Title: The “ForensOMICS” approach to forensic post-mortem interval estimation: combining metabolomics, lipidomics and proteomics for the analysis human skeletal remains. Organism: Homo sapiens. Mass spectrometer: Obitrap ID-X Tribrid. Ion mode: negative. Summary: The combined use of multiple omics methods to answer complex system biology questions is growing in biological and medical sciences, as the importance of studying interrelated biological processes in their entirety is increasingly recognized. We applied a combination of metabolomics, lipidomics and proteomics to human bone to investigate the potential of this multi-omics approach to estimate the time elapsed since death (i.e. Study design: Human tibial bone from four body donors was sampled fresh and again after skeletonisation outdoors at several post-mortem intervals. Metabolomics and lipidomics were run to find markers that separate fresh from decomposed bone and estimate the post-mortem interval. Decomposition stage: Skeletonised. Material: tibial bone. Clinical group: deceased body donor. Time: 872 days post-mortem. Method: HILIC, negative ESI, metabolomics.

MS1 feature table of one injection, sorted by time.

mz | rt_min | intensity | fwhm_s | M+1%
824.540 | 8.19 | 1.3e5 | 5 | 43
720.408 | 8.19 | 9.0e4 | 44 | -
521.492 | 8.19 | 6.0e4 | 7 | -
742.616 | 8.19 | 4.7e4 | 6 | 50
623.536 | 8.20 | 1.0e5 | 6 | -
867.632 | 8.20 | 7.1e4 | 4 | 57
658.560 | 8.20 | 5.4e4 | 4 | -
698.501 | 8.20 | 2.7e5 | 5 | 57
652.511 | 8.20 | 1.8e5 | 5 | 44
659.482 | 8.20 | 1.4e5 | 6 | 33
744.553 | 8.20 | 1.3e5 | 7 | 51
559.484 | 8.20 | 8.6e4 | 6 | 54
856.784 | 8.20 | 7.9e4 | 6 | -
653.465 | 8.20 | 7.6e4 | 5 | -
893.617 | 8.20 | 7.5e4 | 5 | 42
838.554 | 8.20 | 7.3e4 | 6 | 53
1064.038 | 8.20 | 6.5e4 | 5 | -
926.781 | 8.20 | 6.0e4 | 9 | -
1063.033 | 8.20 | 5.8e4 | 4 | -
821.624 | 8.20 | 4.9e4 | 5 | -
971.871 | 8.20 | 4.7e4 | 5 | -
672.576 | 8.21 | 1.5e5 | 5 | 50
662.547 | 8.21 | 1.2e5 | 5 | 50
708.558 | 8.21 | 7.4e4 | 6 | 52
727.470 | 8.21 | 7.0e4 | 6 | 44
927.821 | 8.21 | 5.2e4 | 5 | 80
721.452 | 8.22 | 4.9e4 | 5 | -
563.339 | 8.23 | 2.2e5 | 5 | 45
855.781 | 8.23 | 1.5e5 | 5 | -
969.867 | 8.23 | 1.4e5 | 6 | 88
609.344 | 8.23 | 1.2e5 | 6 | 47
806.587 | 8.23 | 8.7e4 | 5 | 50
1048.022 | 8.23 | 7.2e4 | 4 | 90
1014.706 | 8.23 | 6.6e4 | 4 | 56
599.318 | 8.23 | 5.4e4 | 5 | 52
600.489 | 8.23 | 4.9e4 | 4 | -
737.591 | 8.25 | 2.2e5 | 5 | 42
920.646 | 8.25 | 9.9e4 | 5 | -
824.658 | 8.25 | 7.5e4 | 5 | 48
694.522 | 8.25 | 5.6e4 | 8 | 62
740.511 | 8.25 | 4.8e4 | 7 | 54
897.628 | 8.25 | 1.3e5 | 6 | -
493.460 | 8.25 | 6.8e4 | 6 | -
783.598 | 8.25 | 4.8e4 | 4 | -
598.495 | 8.26 | 2.8e5 | 8 | 50
495.476 | 8.26 | 2.3e5 | 7 | 36
861.665 | 8.26 | 1.1e5 | 5 | 59
823.613 | 8.26 | 5.6e4 | 21 | -
669.541 | 8.26 | 4.7e4 | 7 | -
625.514 | 8.27 | 1.4e5 | 7 | -
1017.669 | 8.27 | 1.2e5 | 5 | 61
722.502 | 8.27 | 8.0e4 | 7 | 38
652.550 | 8.28 | 2.3e5 | 6 | 48
643.524 | 8.28 | 1.6e5 | 9 | 47
642.521 | 8.28 | 1.1e5 | 6 | -
900.591 | 8.28 | 9.1e4 | 6 | -
676.511 | 8.28 | 5.9e4 | 7 | 59
627.534 | 8.29 | 2.8e5 | 11 | 32
763.607 | 8.29 | 2.2e5 | 4 | 59
1048.733 | 8.29 | 9.4e4 | 5 | 70
1005.670 | 8.29 | 7.5e4 | 5 | 51
741.602 | 8.29 | 7.0e4 | 6 | 53
939.600 | 8.29 | 5.6e4 | 6 | 54
1085.656 | 8.29 | 5.2e4 | 4 | -
871.612 | 8.30 | 1.7e5 | 5 | 54
724.516 | 8.30 | 1.1e5 | 5 | 61
603.512 | 8.30 | 6.4e4 | 6 | -
723.590 | 8.31 | 1.4e5 | 20 | -
860.643 | 8.31 | 9.5e4 | 8 | -
678.527 | 8.31 | 7.8e4 | 7 | -
708.534 | 8.31 | 7.2e4 | 6 | 53
712.516 | 8.31 | 6.7e4 | 5 | -
813.565 | 8.31 | 5.6e4 | 4 | 46
630.521 | 8.32 | 2.4e5 | 5 | 46
588.510 | 8.32 | 1.3e5 | 6 | -
657.540 | 8.32 | 9.2e4 | 5 | 38
991.632 | 8.32 | 6.8e4 | 6 | 51
995.882 | 8.32 | 5.3e4 | 9 | 69
914.781 | 8.33 | 8.9e4 | 5 | 63
1099.715 | 8.33 | 8.3e4 | 6 | 80
615.530 | 8.33 | 6.8e4 | 8 | -
845.632 | 8.33 | 5.7e4 | 9 | -
634.539 | 8.33 | 5.2e4 | 9 | -
722.535 | 8.33 | 4.7e4 | 5 | -
881.796 | 8.33 | 4.7e4 | 9 | 64
923.644 | 8.34 | 2.0e5 | 5 | 63
732.438 | 8.34 | 1.5e5 | 87 | -
714.587 | 8.34 | 9.9e4 | 4 | -
904.652 | 8.34 | 9.3e4 | 5 | 72
733.583 | 8.34 | 7.2e4 | 7 | -
734.520 | 8.35 | 1.2e5 | 6 | 49
861.580 | 8.35 | 1.1e5 | 7 | 48
721.410 | 8.35 | 4.6e4 | 35 | -
940.796 | 8.36 | 5.2e4 | 5 | -
701.592 | 8.37 | 1.7e5 | 5 | 55
761.583 | 8.37 | 9.3e4 | 8 | -
783.563 | 8.37 | 7.6e4 | 6 | 41
649.371 | 8.37 | 5.9e4 | 22 | -
693.638 | 8.37 | 5.8e4 | 5 | 51
734.580 | 8.37 | 5.1e4 | 8 | -
